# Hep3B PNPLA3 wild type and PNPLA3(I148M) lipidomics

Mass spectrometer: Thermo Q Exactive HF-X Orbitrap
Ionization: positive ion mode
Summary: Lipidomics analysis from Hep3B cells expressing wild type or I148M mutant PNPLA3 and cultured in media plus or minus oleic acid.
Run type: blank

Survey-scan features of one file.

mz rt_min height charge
501.0863 2.43 1.0e6 1
309.3262 2.87 8.9e5 1
309.3262 3.42 1.0e6 1
537.1488 3.49 1.0e6 -
575.1050 3.50 3.5e6 1
554.1757 3.54 1.9e7 1
371.1010 3.54 1.1e7 1
559.1310 3.54 4.7e6 1
581.1865 3.54 4.3e6 1
582.2072 3.54 2.8e6 1
415.1271 3.54 2.5e6 1
355.0696 3.54 1.7e6 1
223.0635 3.54 1.5e6 -
331.2166 4.61 2.3e6 -
746.6687 4.93 8.3e5 -
649.1236 5.07 4.6e6 1
633.1497 5.09 4.0e6 1
628.1945 5.11 5.5e7 1
655.2052 5.11 1.1e7 1
371.1009 5.11 9.0e6 1
415.1270 5.11 3.8e6 1
445.1196 5.11 3.4e6 1
355.0695 5.11 2.2e6 1
223.0635 5.11 1.2e6 -
642.2096 5.11 9.5e5 1
341.1084 5.11 8.5e5 1
656.2275 5.12 3.3e6 1
746.6646 5.17 1.7e6 -
746.6672 5.25 1.6e6 -
393.2973 5.62 3.1e6 1
371.3154 5.63 1.0e6 1
416.3731 5.88 1.6e6 1
393.2972 5.89 7.7e6 1
371.3154 5.89 2.8e6 1
388.3419 5.89 1.5e6 1
747.6788 6.15 1.1e6 1
745.6563 6.17 5.4e6 1
274.2738 6.17 2.9e6 1
683.6082 6.18 1.3e6 -
725.6873 6.18 1.3e6 1
